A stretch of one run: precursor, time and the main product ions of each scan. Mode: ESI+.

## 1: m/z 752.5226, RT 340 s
146.983:1, 333.204:1, 367.337:5, 383.331:30, 384.331:4, 385.328:1, 385.351:3, 569.437:1, 569.456:8, 572.533:1, 573.538:3, 681.533:2, 693.440:6, 699.522:4, 699.546:3, 717.546:12, 735.447:2, 735.474:2, 735.539:2, 735.575:4, 735.615:1, 752.516:100.

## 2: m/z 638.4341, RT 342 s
88.114:15, 223.052:3, 271.210:4, 279.113:4, 335.180:5, 397.053:3, 453.126:7, 509.185:25, 565.246:22, 621.311:100, 638.431:86.

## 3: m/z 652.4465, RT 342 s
102.131:33, 219.210:4, 261.223:8, 284.114:4, 339.291:3, 341.294:1, 367.358:3, 369.348:31, 490.412:3, 599.494:12, 599.517:27, 617.514:51, 635.369:66, 635.411:6, 635.477:4, 652.445:100.

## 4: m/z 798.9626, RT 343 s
113.133:3, 149.024:25, 167.035:13, 184.076:8, 261.156:4, 279.160:13, 293.214:4, 367.334:4, 369.352:6, 391.285:100, 408.301:5, 465.291:4, 468.381:2, 605.476:3, 605.486:5, 745.595:5, 763.589:11, 780.566:24, 780.591:3, 780.608:6.

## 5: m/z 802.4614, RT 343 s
203.143:4, 219.175:100, 220.178:68, 729.467:8, 785.530:41, 799.983:3.

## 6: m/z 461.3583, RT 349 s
57.073:5, 71.086:3, 85.103:13, 99.114:5, 141.167:9, 141.177:2, 149.023:31, 162.945:3, 167.039:3, 167.074:3, 195.066:11, 289.179:12, 321.206:2, 362.261:7, 362.281:1, 371.265:61, 371.290:6, 371.769:11, 371.788:5, 384.353:4, 401.229:3, 461.364:100.

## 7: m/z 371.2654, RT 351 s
59.063:1, 104.106:1, 107.084:1, 118.922:1, 129.052:2, 136.929:6, 162.948:22, 180.959:10, 184.071:3, 222.022:3, 239.143:1, 240.033:4, 252.154:2, 264.271:10, 354.373:22, 362.260:36, 362.308:2, 362.751:2, 371.268:100.

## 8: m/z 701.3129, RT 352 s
119.088:39, 184.070:100, 269.279:47, 275.190:35, 684.483:19.

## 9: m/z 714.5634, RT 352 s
184.074:39, 199.074:4, 219.176:8, 255.140:6, 280.259:2, 502.503:9, 520.510:9, 542.493:26, 602.321:11, 658.380:4, 666.484:32, 667.485:2, 670.457:4, 685.023:4, 685.523:3, 703.576:100, 704.561:2, 704.591:2, 714.560:92.

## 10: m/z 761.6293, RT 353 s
184.073:25, 703.574:100.

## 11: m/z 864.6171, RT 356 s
184.074:12, 804.516:8, 806.568:100, 846.614:6, 864.616:64.

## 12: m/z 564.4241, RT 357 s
97.098:3, 120.996:25, 193.017:20, 196.058:3, 211.024:4, 239.150:11, 268.282:5, 289.161:3, 289.185:15, 361.206:16, 365.288:7, 369.353:3, 379.218:23, 379.241:3, 379.304:6, 417.328:5, 460.149:3, 467.377:3, 547.403:72, 547.475:10, 547.542:4, 564.423:100.

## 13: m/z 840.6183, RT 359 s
184.074:14, 782.569:100, 822.607:12, 840.611:54.

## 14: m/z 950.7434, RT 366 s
275.199:10, 293.212:14, 467.378:8, 587.475:12, 589.476:14, 590.499:8, 603.462:13, 605.474:39, 641.451:24, 659.448:23, 791.574:19, 799.626:9, 815.600:13, 879.677:29, 890.565:41, 897.684:100, 908.602:9, 915.639:10, 915.691:76, 932.660:15, 932.722:8, 933.613:14.

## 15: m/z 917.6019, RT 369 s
163.108:1, 217.160:2, 219.174:15, 307.115:2, 346.177:2, 362.169:3, 363.179:2, 524.264:1, 525.284:3, 564.344:10, 580.344:1, 581.347:4, 686.377:2, 687.385:2, 742.438:3, 743.439:7, 757.554:2, 770.446:1, 782.509:2, 798.488:2, 799.515:36, 917.597:100.

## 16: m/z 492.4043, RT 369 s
102.129:100, 251.059:4, 307.096:3, 307.116:3, 307.132:2, 325.226:4, 363.171:44, 419.238:25, 475.272:7, 475.299:65, 492.400:17.

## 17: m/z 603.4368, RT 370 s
235.097:9, 369.350:3, 370.355:11, 371.352:3, 568.453:2, 573.283:3, 573.309:2, 603.443:100.

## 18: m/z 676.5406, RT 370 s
285.218:5, 311.241:2, 339.290:16, 359.264:2, 384.344:4, 557.167:9, 616.174:100, 623.504:11, 623.523:2, 641.511:27.

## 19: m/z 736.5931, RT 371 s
184.075:19, 294.278:5, 315.198:6, 333.207:8, 351.218:4, 367.337:21, 369.351:37, 370.353:6, 383.330:100, 384.333:20, 385.341:5, 469.803:4, 516.513:19, 534.522:23, 551.410:13, 683.539:51, 696.435:4, 696.470:9, 701.553:13, 707.026:15, 717.601:4, 719.561:28.

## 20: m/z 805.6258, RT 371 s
146.982:4, 184.074:35, 600.508:4, 621.487:11, 622.489:82, 717.588:4, 718.589:23, 745.474:10, 746.479:100, 770.606:6.

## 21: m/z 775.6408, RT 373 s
184.074:35, 370.345:3, 580.538:7, 699.583:2, 717.589:100, 757.543:2, 757.578:3, 758.569:59, 759.571:3.

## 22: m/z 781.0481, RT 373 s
146.983:10, 184.074:72, 185.078:16, 186.078:8, 369.348:3, 502.329:3, 575.504:22, 576.504:4, 597.486:69, 598.489:16, 621.492:2, 721.477:77, 722.483:23, 758.566:45, 759.574:90, 760.575:100, 761.576:54, 762.586:10, 762.625:3, 778.033:3.

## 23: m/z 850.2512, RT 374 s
221.083:1, 223.065:2, 267.001:2, 281.052:6, 285.011:1, 297.084:3, 299.060:1, 341.018:7, 355.071:30, 359.034:2, 371.103:24, 389.114:1, 415.036:2, 429.089:12, 445.121:16, 463.128:1, 503.108:4, 519.138:3, 577.120:3, 815.216:11, 847.506:1, 850.247:100.

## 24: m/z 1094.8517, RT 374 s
184.076:4, 736.565:4, 758.572:10, 758.601:2, 759.557:11, 760.596:5, 780.544:11, 782.568:59, 783.563:4, 783.582:2, 1059.682:4, 1077.698:6, 1094.859:100.

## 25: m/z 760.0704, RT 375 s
86.098:3, 125.001:7, 184.074:100, 185.077:30, 186.079:3, 757.133:4.

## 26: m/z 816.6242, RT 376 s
184.074:13, 758.568:100, 816.621:21.

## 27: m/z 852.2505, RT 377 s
184.074:3, 281.050:6, 282.049:3, 297.086:3, 341.020:4, 342.015:2, 355.072:16, 356.066:8, 357.065:14, 369.349:2, 371.100:9, 372.102:7, 373.105:11, 429.092:7, 430.088:4, 431.088:6, 445.126:7, 446.128:3, 447.118:7, 817.213:19, 834.622:2, 852.248:100.

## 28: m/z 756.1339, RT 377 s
86.096:4, 135.114:3, 182.056:2, 184.073:100, 185.079:5, 215.177:4, 333.224:3, 367.333:56, 368.341:34, 369.326:4, 369.354:49, 370.356:54, 371.344:3, 384.336:5, 703.580:11, 720.553:17, 721.473:9, 736.606:9, 738.605:7.

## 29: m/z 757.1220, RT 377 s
124.996:3, 184.074:100, 367.337:15, 368.340:16, 369.352:33, 370.348:3, 371.351:7, 385.341:3, 458.239:13, 469.803:7, 478.331:11, 502.331:18, 534.502:4, 575.484:7, 575.509:3, 575.525:4, 616.934:22, 628.928:7, 689.109:4, 696.460:9, 703.557:5, 721.571:7.

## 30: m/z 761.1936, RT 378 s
86.097:2, 125.000:4, 184.073:100, 185.076:34, 186.077:18.

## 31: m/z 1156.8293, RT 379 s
184.072:2, 478.328:1, 502.329:1, 758.566:12, 759.568:17, 760.573:14, 761.577:7, 762.578:2, 777.538:1, 778.047:2, 780.546:1, 782.568:1, 784.577:1, 785.584:1, 796.521:1, 1153.086:1, 1156.824:100.

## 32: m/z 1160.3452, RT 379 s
184.072:8, 718.594:2, 720.550:6, 721.480:6, 745.466:2, 758.568:76, 759.569:28, 760.576:9, 769.579:3, 770.567:5, 780.550:78, 781.550:25, 782.567:32, 783.571:8, 784.591:3, 785.572:3, 804.548:36, 805.555:6, 808.566:4, 808.598:3, 1032.216:4, 1160.331:100.

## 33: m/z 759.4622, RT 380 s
86.098:4, 125.001:8, 184.074:100, 184.850:3, 184.963:7, 185.076:42, 496.340:3, 497.343:5, 503.332:2, 576.504:3, 757.136:23.

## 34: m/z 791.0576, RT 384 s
184.074:9, 478.327:4, 479.333:1, 502.329:11, 503.335:4, 504.346:5, 505.354:2, 575.506:2, 579.538:4, 601.516:4, 602.522:2, 605.555:1, 649.431:1, 649.920:2, 650.938:1, 662.441:1, 662.931:1, 664.266:1, 758.565:3, 782.574:4, 788.513:1, 791.053:100.

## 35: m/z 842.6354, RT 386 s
184.074:10, 784.585:100, 842.634:29.

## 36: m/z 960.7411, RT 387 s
277.214:2, 491.377:3, 531.398:2, 545.384:4, 611.463:2, 613.480:8, 615.489:3, 627.461:2, 631.488:4, 643.465:2, 645.468:3, 783.589:2, 785.587:4, 801.583:2, 807.612:4, 825.624:4, 871.678:2, 889.699:11, 907.701:28, 925.709:20, 942.739:2, 960.746:100.

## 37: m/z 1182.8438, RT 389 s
184.074:2, 369.349:2, 758.571:3, 759.599:1, 760.576:2, 772.597:1, 780.558:2, 784.580:14, 785.603:8, 786.570:2, 786.595:2, 790.544:2, 790.598:3, 791.045:2, 791.529:1, 791.558:1, 792.541:3, 792.597:2, 794.575:2, 806.567:4, 1151.821:2, 1182.843:100.

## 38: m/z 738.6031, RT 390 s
301.217:3, 367.337:100, 369.351:17, 370.356:10, 371.357:2, 383.331:3, 385.346:4, 679.541:4, 685.552:6, 703.556:5, 720.565:18, 721.562:9, 738.597:88.

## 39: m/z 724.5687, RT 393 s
263.236:1, 313.273:7, 337.274:6, 369.348:2, 383.330:2, 411.317:1, 425.294:2, 427.305:29, 451.307:24, 453.344:1, 575.502:51, 589.516:2, 595.328:2, 651.387:2, 689.529:2, 689.553:2, 706.532:1, 707.421:3, 707.447:6, 707.536:4, 707.573:1, 724.573:100.

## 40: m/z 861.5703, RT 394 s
163.113:3, 184.075:4, 217.159:5, 219.175:40, 307.117:3, 346.178:4, 362.173:4, 363.178:4, 524.275:4, 525.279:5, 564.342:13, 581.345:6, 632.333:8, 686.378:7, 688.401:3, 742.446:6, 743.446:14, 774.593:5, 782.509:6, 798.507:5, 799.512:51, 861.582:100.

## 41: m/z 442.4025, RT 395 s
81.067:1, 131.081:3, 157.100:2, 171.121:1, 185.135:1, 207.216:1, 218.237:1, 247.245:2, 299.276:1, 345.206:3, 353.332:1, 365.324:13, 382.345:40, 425.264:1, 425.397:4, 425.483:2, 442.408:100.

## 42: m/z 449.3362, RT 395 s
59.063:85, 386.363:2, 449.336:100.

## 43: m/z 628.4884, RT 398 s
215.179:3, 287.276:2, 355.068:2, 369.352:100, 370.361:2, 371.113:2, 592.468:3, 593.457:13, 593.499:10, 628.489:39.

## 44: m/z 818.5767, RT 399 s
184.074:36, 759.497:3, 760.585:100.

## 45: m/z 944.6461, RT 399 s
59.063:3, 219.175:1, 369.356:2, 524.277:2, 609.458:1, 611.466:2, 613.485:3, 637.490:2, 756.547:5, 777.602:2, 784.579:8, 800.499:16, 873.670:3, 873.706:2, 891.668:2, 891.704:15, 909.589:3, 909.667:1, 909.699:2, 926.730:3, 941.652:2, 944.649:100.

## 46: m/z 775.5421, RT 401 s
184.073:81, 185.077:14, 186.078:8, 370.355:5, 407.205:14, 734.564:7, 757.547:4, 760.588:100, 761.589:66, 766.597:4, 768.596:14, 772.588:97, 773.589:59.

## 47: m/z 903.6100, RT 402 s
219.175:35, 468.210:9, 505.351:9, 524.269:28, 534.284:17, 535.292:10, 560.309:12, 561.293:7, 561.313:8, 631.328:31, 648.332:8, 687.384:17, 743.453:11, 759.474:9, 816.541:13, 817.542:23, 843.573:100, 859.571:7, 859.597:41, 861.565:7, 861.582:7, 861.614:7.

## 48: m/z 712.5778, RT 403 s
339.289:2, 367.335:4, 383.331:100, 413.291:6, 439.304:7, 577.516:12, 677.550:35, 695.561:14, 712.573:33.

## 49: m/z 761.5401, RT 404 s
86.098:3, 125.000:6, 184.074:100, 185.076:43, 496.341:2, 497.342:2, 759.145:17.

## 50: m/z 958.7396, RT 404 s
293.215:2, 369.355:2, 575.495:2, 589.483:4, 591.490:2, 613.483:4, 627.452:3, 629.470:3, 631.494:4, 641.437:3, 643.449:3, 645.468:2, 760.572:2, 783.574:2, 801.584:2, 823.607:3, 887.670:2, 905.687:16, 923.696:19, 941.631:2, 941.702:6, 958.731:100.

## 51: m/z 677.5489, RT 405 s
383.331:100, 616.172:3, 617.179:14, 677.551:38.

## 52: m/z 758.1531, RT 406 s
125.000:2, 184.074:100, 369.352:10, 370.355:16, 371.358:4, 604.484:2, 756.123:3.

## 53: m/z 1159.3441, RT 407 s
184.073:2, 369.352:1, 504.350:1, 760.584:13, 761.591:16, 762.591:9, 763.595:3, 766.596:1, 779.561:2, 780.060:1, 782.566:2, 783.558:1, 783.586:1, 786.586:1, 786.616:1, 787.596:1, 798.531:1, 799.588:1, 834.607:1, 1031.253:1, 1080.793:1, 1159.350:100.

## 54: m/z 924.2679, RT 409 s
221.086:1, 223.064:2, 266.997:2, 281.052:4, 297.079:1, 299.065:1, 341.018:6, 355.071:20, 359.025:1, 371.102:20, 415.039:1, 429.089:17, 445.120:12, 447.100:1, 503.104:3, 519.136:3, 577.133:1, 651.146:1, 873.226:1, 889.231:12, 921.306:1, 924.272:100.

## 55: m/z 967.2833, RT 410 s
59.062:6, 337.186:3, 615.495:3, 616.167:3, 634.464:4, 637.495:3, 705.536:3, 771.546:4, 895.707:9, 907.662:3, 908.584:13, 913.683:4, 913.718:4, 913.772:4, 914.639:6, 914.712:6, 931.664:4, 931.716:6, 932.731:4, 949.674:13, 950.526:4, 967.288:100.

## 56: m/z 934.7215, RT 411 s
277.217:2, 293.211:6, 467.371:2, 507.407:2, 521.350:4, 561.381:4, 587.466:1, 589.478:10, 605.477:19, 606.475:2, 607.483:3, 625.449:2, 643.456:14, 660.457:2, 661.462:3, 775.572:5, 799.605:4, 817.616:2, 881.685:13, 890.564:1, 899.696:19, 934.732:100.

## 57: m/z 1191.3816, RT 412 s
184.073:7, 786.601:100, 787.601:16, 808.582:3, 809.586:3, 810.600:55, 811.603:11, 1191.385:6.

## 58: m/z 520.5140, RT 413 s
184.069:2, 252.267:8, 256.265:2, 264.269:79, 282.278:11, 490.495:2, 502.493:5, 502.511:5, 520.510:100.

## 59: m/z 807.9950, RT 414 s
184.074:43, 185.077:4, 786.601:92, 787.604:100, 788.607:26.

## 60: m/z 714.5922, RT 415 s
157.100:3, 259.244:2, 277.224:2, 367.335:100, 368.341:5, 369.350:18, 370.355:3, 383.330:15, 384.336:28, 385.344:15, 441.318:3, 551.487:3, 551.515:3, 643.549:6, 661.554:7, 679.539:4, 679.576:9, 697.561:7, 697.589:4.

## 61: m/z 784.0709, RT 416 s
86.119:2, 125.003:6, 184.073:100, 184.115:4, 185.079:9, 369.352:16, 398.382:4, 748.616:2, 760.549:2, 761.570:4, 761.608:4, 762.591:15, 763.592:7, 764.614:4.

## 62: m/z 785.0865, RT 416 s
184.074:100, 185.077:5, 257.229:2, 369.352:19, 383.369:4, 760.553:2, 760.596:7, 761.573:2, 765.633:5, 782.565:18, 783.241:5, 783.568:5, 785.090:2.

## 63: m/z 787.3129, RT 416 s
86.098:3, 125.000:7, 184.074:100, 184.962:2, 185.076:34, 524.374:3, 525.374:3, 785.078:14.

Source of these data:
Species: Rattus norvegicus
Genotype: low capacity runner
Method: reversed phase LC-QTOF
Feeding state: Fed
Treatment: caloric restriction 40%
Material: plasma
Time: 52 weeks of diet
Study: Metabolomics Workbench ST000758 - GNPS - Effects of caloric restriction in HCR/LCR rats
